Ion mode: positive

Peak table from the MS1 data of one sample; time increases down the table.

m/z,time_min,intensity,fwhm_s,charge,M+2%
634.626,15.61,3.3e1,5,-,-
145.961,15.61,3.3e1,28,-,-
110.023,15.61,2.0e1,11,-,-
589.538,15.61,1.8e1,4,-,-
618.596,15.62,4.8e1,5,-,-
604.582,15.62,4.5e1,5,-,-
652.666,15.62,2.8e1,4,-,-
605.595,15.62,2.7e1,5,-,-
575.536,15.62,2.6e1,4,-,-
630.609,15.62,2.5e1,4,-,-
549.522,15.62,2.3e1,5,-,-
509.494,15.62,2.0e1,10,-,-
645.637,15.62,1.9e1,6,-,-
632.623,15.63,2.9e1,4,-,-
600.565,15.63,2.4e1,3,-,-
507.482,15.63,1.0e1,7,-,-
580.585,15.64,5.5e1,14,-,-
582.591,15.64,3.6e1,5,-,-
507.278,15.64,3.1e1,7,-,-
662.672,15.64,3.1e1,5,-,-
642.596,15.64,2.2e1,5,-,-
165.998,15.64,1.8e1,4,-,-
927.271,15.64,1.7e1,4,1,-
685.657,15.64,1.3e1,4,-,-
643.655,15.64,1.3e1,6,-,-
716.202,15.64,1.2e1,4,-,-
533.491,15.64,1.0e1,3,-,-
510.501,15.64,3.8e1,4,-,-
551.551,15.64,2.9e1,8,-,-
525.522,15.64,2.0e1,5,-,-
677.685,15.64,1.6e1,4,-,-
472.491,15.64,1.2e1,2,-,-
170.102,15.64,1.1e1,4,-,-
587.539,15.65,1.5e1,5,-,-
558.527,15.65,1.1e1,5,-,-
568.588,15.66,5.1e1,6,1,-
576.565,15.66,5.1e1,7,-,-
245.890,15.66,3.1e1,4,-,-
702.674,15.66,1.9e1,5,-,-
659.628,15.66,1.7e1,5,-,-
664.670,15.67,3.1e1,5,-,-
512.530,15.67,3.0e1,6,-,-
101.968,15.67,1.2e1,7,-,-
102.095,15.67,1.2e1,4,-,-
578.575,15.68,6.1e1,14,-,-
141.987,15.68,5.9e1,4,-,-
186.986,15.68,3.9e1,14,-,-
674.667,15.68,2.8e1,9,-,-
690.694,15.68,2.3e1,6,-,-
688.669,15.68,2.3e1,6,-,-
243.889,15.69,5.2e1,4,-,-
146.990,15.69,2.6e1,5,-,-
284.917,15.69,2.5e1,12,-,-
628.580,15.69,2.3e1,5,-,-
686.672,15.69,2.2e1,5,-,-
672.659,15.69,2.1e1,10,-,-
694.715,15.69,1.4e1,5,-,-
504.455,15.69,1.1e1,4,-,-
650.667,15.69,3.2e1,9,-,-
570.604,15.69,2.2e1,16,-,-
593.599,15.70,3.2e1,4,-,-
563.549,15.70,2.7e1,7,-,-
577.565,15.70,2.5e1,3,-,-
575.551,15.70,2.5e1,6,-,-
562.544,15.71,4.4e1,12,-,-
365.272,15.71,3.1e1,4,-,-
662.662,15.71,2.9e1,4,-,-
558.507,15.71,2.2e1,3,-,-
557.595,15.71,1.1e1,7,-,-
562.534,15.72,5.3e1,7,-,-
606.598,15.72,5.0e1,12,-,-
522.510,15.72,4.1e1,3,-,-
548.521,15.72,4.1e1,10,-,-
616.592,15.72,4.0e1,21,-,-
537.525,15.72,2.4e1,5,-,-
561.523,15.72,1.8e1,9,-,-
716.194,15.72,1.6e1,3,-,-
167.991,15.72,1.0e1,6,-,-
841.536,15.73,5.0e1,3,1,-
619.601,15.73,3.3e1,5,-,-
678.687,15.73,2.7e1,4,-,-
546.503,15.73,2.7e1,7,-,-
532.499,15.73,1.9e1,4,-,-
541.562,15.73,1.9e1,5,-,-
547.520,15.73,1.8e1,9,-,-
728.713,15.73,1.5e1,3,-,-
534.509,15.74,4.3e1,6,-,-
676.673,15.74,3.6e1,4,-,-
580.586,15.75,5.6e1,4,-,-
538.545,15.75,4.9e1,4,-,-
574.537,15.75,3.7e1,7,-,-
658.622,15.75,2.7e1,8,-,-
110.023,15.75,1.6e1,2,-,-
651.666,15.75,3.4e1,2,-,-
496.487,15.75,3.4e1,8,1,-
494.477,15.75,2.4e1,8,-,-
142.995,15.75,2.0e1,8,-,-
928.244,15.75,1.8e1,4,-,-
623.618,15.75,1.7e1,3,-,-
714.684,15.75,1.7e1,5,-,-
657.613,15.75,1.6e1,3,-,-
157.093,15.75,9.1e0,3,-,-
140.998,15.76,5.2e1,4,-,-
595.593,15.76,3.8e1,4,-,-
660.644,15.76,3.5e1,10,-,-
560.524,15.76,3.2e1,13,-,-
628.597,15.76,3.2e1,4,-,-
520.490,15.76,3.0e1,4,-,-
607.602,15.76,2.8e1,12,-,-
674.668,15.76,2.7e1,3,-,-
508.491,15.76,2.6e1,8,-,-
647.652,15.76,2.1e1,4,-,-
684.641,15.76,2.0e1,5,-,-
519.479,15.76,1.3e1,3,-,-
250.185,15.76,9.1e0,6,-,-
636.645,15.77,4.9e1,15,-,-
574.548,15.77,3.3e1,7,-,-
542.574,15.77,2.7e1,4,-,-
513.527,15.77,1.2e1,7,-,-
354.203,15.78,4.7e1,3,-,-
113.019,15.78,3.5e1,8,-,-
551.545,15.78,3.3e1,2,-,-
630.592,15.78,3.1e1,5,-,-
518.480,15.78,1.8e1,5,-,-
620.609,15.79,5.1e1,4,-,-
590.574,15.79,4.7e1,6,-,-
588.551,15.79,4.3e1,15,1,-
223.996,15.79,4.2e1,10,-,-
182.194,15.79,1.8e1,6,-,-
706.712,15.79,1.7e1,8,-,-
480.469,15.79,1.4e1,4,-,-
564.555,15.80,5.6e1,11,-,-
522.505,15.80,4.8e1,3,-,-
526.535,15.80,4.1e1,10,-,-
674.651,15.80,3.5e1,5,-,-
528.562,15.80,2.5e1,6,-,-
102.090,15.80,1.5e1,3,-,-
842.564,15.80,1.0e1,4,-,-
536.526,15.80,5.6e1,14,-,-
600.547,15.80,2.8e1,4,-,-
245.889,15.80,2.7e1,5,-,-
645.617,15.80,2.3e1,4,-,-
668.626,15.80,1.8e1,4,-,-
587.547,15.80,1.7e1,4,-,-
510.511,15.81,3.3e1,12,-,-
614.563,15.81,3.0e1,8,-,-
672.653,15.81,2.6e1,5,-,-
546.511,15.81,2.3e1,5,-,-
339.359,15.81,2.2e1,5,-,-
313.268,15.81,1.4e1,3,-,-
716.204,15.81,1.2e1,3,-,-
552.553,15.82,6.1e1,6,-,-
524.518,15.82,4.3e1,6,-,-
506.486,15.82,2.3e1,3,-,-
138.981,15.82,1.7e1,9,-,-
566.581,15.84,6.0e1,5,-,-
632.625,15.84,3.8e1,6,-,-
616.583,15.84,3.7e1,10,-,-
508.502,15.84,2.8e1,4,-,-
637.657,15.84,2.4e1,5,-,-
522.514,15.85,3.5e1,9,-,-
607.607,15.85,3.2e1,8,-,-
484.492,15.85,2.5e1,11,-,-
496.500,15.85,2.4e1,9,-,-
568.579,15.86,6.1e1,18,1,-
638.653,15.86,4.4e1,6,-,-
656.621,15.86,3.1e1,3,-,-
549.522,15.86,2.6e1,5,-,-
553.560,15.86,2.5e1,5,-,-
136.028,15.86,1.2e1,4,-,-
602.569,15.86,4.2e1,5,-,-
141.994,15.86,3.7e1,6,-,-
600.556,15.86,2.9e1,7,-,-
532.491,15.86,2.5e1,7,-,-
101.509,15.86,1.3e1,9,-,-
716.195,15.86,1.1e1,4,-,-
606.605,15.87,6.0e1,5,-,-
622.631,15.87,5.5e1,17,-,-
576.548,15.87,4.9e1,7,-,-
635.623,15.87,3.3e1,6,-,-
600.568,15.87,2.6e1,5,-,-
684.655,15.87,2.2e1,6,-,-
381.220,15.87,1.5e1,3,-,-
487.376,15.87,1.2e1,5,-,-
492.467,15.87,1.1e1,5,-,-
365.118,15.87,1.1e1,4,-,-
631.585,15.88,2.4e1,3,-,-
610.620,15.89,3.7e1,6,-,-
382.214,15.89,2.8e1,3,-,-
649.646,15.89,2.6e1,5,-,-
498.507,15.90,3.2e1,8,-,-
565.556,15.90,3.1e1,15,-,-
633.610,15.90,2.5e1,8,-,-
482.477,15.90,2.1e1,3,-,-
554.571,15.91,5.6e1,33,-,-
576.558,15.91,4.9e1,13,-,-
596.613,15.91,4.8e1,7,-,-
648.656,15.91,4.1e1,10,-,-
581.578,15.91,3.6e1,5,-,-
243.891,15.91,4.7e1,10,-,-
